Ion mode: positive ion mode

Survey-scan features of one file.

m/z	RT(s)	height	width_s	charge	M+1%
122.924	20	7.1e4	1	-	-
598.843	20	6.6e4	1	1	7
362.929	20	6.6e4	1	-	-
718.846	20	6.5e4	1	1	8
530.854	20	6.1e4	1	-	-
734.821	20	6.1e4	1	1	9
650.857	20	6.1e4	1	-	-
174.939	20	5.6e4	1	-	-
666.832	20	5.5e4	1	-	-
478.840	20	4.8e4	1	-	-
802.807	20	4.8e4	1	-	-
786.835	20	4.7e4	1	-	-
498.907	20	3.8e4	1	-	-
870.795	20	3.8e4	1	-	-
566.894	20	3.8e4	1	-	-
854.820	20	3.5e4	1	-	-
190.913	20	3.1e4	1	-	-
702.872	20	2.9e4	1	-	-
750.796	20	2.7e4	1	-	-
614.816	20	2.6e4	1	-	-
106.950	20	2.6e4	1	-	-
818.779	20	2.4e4	1	-	-
938.784	20	2.3e4	1	-	-
546.827	20	2.3e4	1	-	-
682.805	20	2.3e4	1	-	-
410.852	20	2.2e4	1	-	-
886.771	20	2.2e4	1	-	-
770.857	20	2.0e4	1	1	7
326.889	20	1.9e4	1	-	-
310.915	20	1.8e4	1	-	-
922.812	20	1.8e4	1	-	-
464.866	20	1.6e4	1	-	-
200.042	20	1.6e4	2	-	-
838.848	20	1.4e4	1	-	-
235.059	20	3.2e4	2	-	-
207.973	21	3.8e4	1	-	-
223.947	21	3.7e4	1	-	-
296.069	21	1.2e5	1	1	6
280.095	21	8.8e4	2	-	-
206.057	21	5.5e4	2	-	-
191.041	21	2.7e4	1	-	-
203.054	21	1.3e6	2	1	5
104.108	21	8.1e5	2	1	3
175.119	21	1.6e5	2	1	6
222.031	21	2.4e4	2	-	-
203.311	21	2.0e4	1	-	-
169.986	21	1.7e4	1	-	-
164.929	21	1.4e4	2	-	-
184.074	22	3.0e5	1	1	4
258.113	22	1.1e5	2	-	-
130.050	22	6.7e4	2	1	5
241.032	22	2.4e4	2	1	8
162.115	22	2.7e5	2	1	6
365.107	22	1.2e5	2	1	9
219.050	22	9.9e4	2	1	5
381.082	22	2.6e4	2	1	14
148.060	22	2.0e4	2	-	-
98.985	22	1.1e5	3	-	-
527.164	22	2.1e5	2	1	13
287.246	22	8.9e4	2	1	14
118.086	22	6.1e4	2	1	5
543.139	22	3.5e4	2	1	15
112.999	22	2.0e4	2	-	-
132.079	23	9.2e5	2	1	3
90.055	23	3.5e4	2	1	4
332.097	23	2.6e4	2	1	10
146.117	23	2.0e4	1	-	-
274.093	23	1.6e4	3	1	13
134.119	23	1.0e5	2	1	5
689.220	23	7.5e4	2	1	19
116.071	23	2.8e4	2	1	6
160.134	24	8.0e4	1	-	-
118.123	24	2.7e4	1	-	-
112.050	24	1.7e4	2	-	-
346.043	24	1.6e4	2	1	12
204.123	25	1.3e5	2	1	8
136.932	25	1.5e4	9	-	-
177.957	26	6.4e4	8	-	-
265.026	26	2.7e4	7	-	-
236.073	27	2.3e4	7	-	-
158.028	30	1.9e4	10	-	-
214.920	31	8.8e5	2	1	0
84.960	31	8.0e5	1	-	-
298.045	31	8.9e4	2	-	-
316.056	31	3.5e4	2	-	-
241.981	31	3.1e4	2	-	-
88.952	31	1.9e4	2	-	-
198.942	31	1.5e4	2	-	-
266.073	32	3.3e4	2	-	-
161.012	32	1.8e4	2	-	-
112.050	33	3.4e4	2	-	-
174.992	33	1.3e5	3	1	3
188.023	33	2.4e4	3	-	-
237.027	33	2.1e4	2	-	-
152.002	33	1.9e4	3	1	7
201.006	33	1.4e4	2	-	-
169.034	34	1.0e5	2	-	-
170.012	34	2.1e4	3	1	5
346.995	34	1.7e4	2	1	10
265.023	34	1.5e4	4	-	-
204.123	34	1.5e5	2	1	8
113.963	34	2.8e4	170	1	6
134.116	34	1.8e4	3	-	-
123.056	34	4.7e5	2	1	4
150.057	35	1.7e4	2	-	-
133.031	35	3.2e4	2	-	-
137.047	36	1.0e6	2	1	4
220.999	36	3.7e4	3	-	-
159.027	36	1.0e5	3	-	-
128.951	39	1.8e4	209	-	-
153.041	41	2.0e5	3	1	4
348.069	41	2.2e4	4	1	11
236.992	41	1.9e4	4	-	-
141.958	43	2.8e4	89	-	-
202.180	46	8.5e4	5	1	10
152.056	50	2.5e4	8	-	-
113.034	50	1.6e4	6	-	-
329.027	51	4.4e4	5	1	12
267.059	51	6.6e4	4	1	8
136.076	52	6.8e4	4	1	7
165.054	52	5.5e4	4	1	9
182.081	52	4.6e4	4	1	9
119.048	52	2.2e4	4	1	9
123.043	52	3.0e4	4	1	8
147.043	52	2.0e4	4	-	-
216.053	61	2.3e4	3	-	-
132.100	61	2.2e4	3	1	16
214.920	61	8.6e5	1	1	0
84.960	61	8.2e5	1	-	-
298.045	61	9.3e4	1	1	13
238.887	61	9.1e4	2	-	-
362.890	61	2.6e4	2	-	-
88.953	61	2.2e4	2	-	-
140.999	61	1.6e4	9	-	-
198.940	61	1.5e4	1	-	-
236.073	65	2.5e4	3	-	-
268.103	75	6.5e4	5	1	11
136.062	76	2.0e4	5	1	7
236.070	80	3.0e4	50	-	-
152.056	88	5.6e4	5	1	6
291.070	89	3.6e5	7	1	9
137.047	89	6.9e5	6	1	4
559.150	89	2.6e5	4	1	17
307.045	89	9.8e4	9	-	-
220.999	89	2.4e4	6	-	-
353.041	89	3.4e4	6	1	12
214.920	91	8.1e5	1	-	-
84.960	91	7.7e5	1	1	1
298.045	91	8.4e4	1	-	-
241.982	91	3.2e4	3	-	-
362.890	91	2.5e4	2	-	-
88.952	91	1.6e4	2	-	-
214.089	92	6.5e4	211	-	-
158.027	97	2.3e4	202	-	-
110.008	98	2.5e4	125	-	-
173.078	100	3.8e4	5	1	6
236.070	102	2.6e4	22	-	-
143.996	103	1.0e5	60	-	-
128.019	105	2.0e4	90	-	-
188.066	107	1.3e5	3	1	7
346.033	112	1.8e4	2	2	23
355.039	112	1.5e4	2	2	22
152.056	113	2.6e4	2	-	-
354.030	113	1.5e4	3	2	22
120.082	114	1.1e6	2	1	6
166.086	114	1.8e5	2	1	9
103.055	114	1.2e5	2	1	7
250.038	114	2.0e4	3	-	-
95.049	114	1.6e4	3	1	6
320.096	116	5.5e4	2	1	11
214.920	121	9.0e5	1	1	4
84.960	121	7.9e5	1	-	-
362.891	121	2.9e4	2	-	-
88.953	121	2.0e4	2	-	-
198.941	121	1.5e4	1	-	-
172.073	126	8.9e5	2	1	5
128.044	126	1.9e5	2	-	-
217.104	127	4.4e5	2	-	-
230.141	128	1.1e5	2	1	11
384.116	128	1.9e4	2	1	13
267.173	131	4.2e5	2	1	12
207.110	132	2.1e4	2	1	9
201.043	132	1.4e4	2	-	-
297.169	133	4.5e4	2	2	29
232.154	133	1.8e4	2	1	10
365.213	134	5.6e4	2	2	34
302.195	134	5.1e4	2	1	12
391.230	136	6.1e4	2	3	57
261.130	138	1.8e5	2	1	8
239.149	138	1.5e4	2	-	-
298.097	138	2.6e4	3	1	14
485.359	140	4.2e4	2	1	23
243.184	140	3.8e4	2	-	-
188.071	140	4.9e5	2	1	9
146.060	140	6.7e4	2	-	-
118.066	140	3.5e4	2	1	7
205.097	140	2.3e4	2	1	10
437.262	144	1.9e4	2	2	47
305.158	146	8.2e4	2	1	10
283.175	146	2.1e4	2	1	13
